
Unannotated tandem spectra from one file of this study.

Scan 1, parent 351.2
97.0; 0.669
152.4; 0.779
221.2; 1.000

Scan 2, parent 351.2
55.8; 0.557
62.7; 0.542
65.2; 0.501
99.9; 0.736
114.3; 0.504
200.9; 0.576
221.2; 1.000
253.4; 0.578

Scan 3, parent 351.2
51.0; 0.754
52.6; 0.744
58.8; 0.755
63.8; 0.846
161.6; 0.794
165.5; 0.828
224.7; 0.949
238.8; 1.000
247.6; 0.849

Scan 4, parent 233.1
56.4; 0.032
77.2; 0.030
90.0; 0.038
96.7; 0.034
100.1; 0.032
107.0; 0.343
112.9; 0.034
121.1; 0.210
131.3; 0.042
133.1; 0.812
134.9; 0.039
136.9; 0.045
149.1; 0.463
161.1; 1.000
165.1; 0.031
197.1; 1.000
221.3; 0.055
233.2; 0.130

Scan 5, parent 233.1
107.0; 0.292
121.1; 0.446
133.1; 1.000
149.1; 0.114
161.1; 0.127
221.2; 0.041

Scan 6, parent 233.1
59.0; 0.042
107.0; 0.382
109.2; 0.042
121.1; 0.558
133.1; 1.000
134.4; 0.038
149.1; 0.076
154.5; 0.039
161.1; 0.061
233.2; 0.044

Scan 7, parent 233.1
69.4; 0.040
73.6; 0.036
83.1; 0.032
86.5; 0.032
107.0; 0.071
109.6; 0.036
133.1; 0.081
149.1; 0.077
161.1; 0.303
165.1; 0.037
197.1; 1.000
203.7; 0.035
221.3; 0.040
233.2; 0.086

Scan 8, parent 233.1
55.2; 0.039
81.2; 0.050
104.6; 0.042
133.1; 0.093
136.9; 0.050
145.5; 0.044
149.1; 0.200
161.1; 0.309
171.5; 0.058
178.0; 0.043
197.1; 1.000
200.0; 0.051
218.7; 0.094
233.2; 0.175

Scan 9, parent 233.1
55.6; 0.070
58.6; 0.070
77.2; 0.080
94.6; 0.072
107.0; 0.279
121.1; 0.440
133.1; 1.000
136.9; 0.130
149.1; 0.317
156.2; 0.076
161.1; 0.288
197.1; 0.086
221.3; 0.120
233.2; 0.120

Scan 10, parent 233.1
68.1; 0.074
77.8; 0.078
104.4; 0.088
107.0; 0.155
121.1; 0.156
131.3; 0.080
133.1; 0.704
134.9; 0.110
136.9; 0.118
149.1; 0.204
161.1; 0.560
197.1; 1.000
221.3; 0.115
233.2; 0.366

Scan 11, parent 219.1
75.5; 0.414
80.4; 0.423
87.3; 0.396
90.7; 0.435
122.1; 0.517
149.5; 0.503
183.1; 1.000

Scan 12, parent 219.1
55.7; 0.124
56.5; 0.115
57.2; 0.114
57.4; 0.108
78.3; 0.114
82.6; 0.103
121.0; 0.120
139.1; 0.161
182.2; 0.114
183.1; 1.000

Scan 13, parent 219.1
114.4; 0.162
134.6; 0.131
183.1; 1.000
194.9; 0.126
198.5; 0.126
219.1; 0.260

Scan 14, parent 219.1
55.2; 0.234
67.3; 0.228
77.9; 0.203
82.0; 0.204
93.9; 0.233
99.3; 0.219
146.3; 0.251
152.6; 0.232
183.1; 1.000
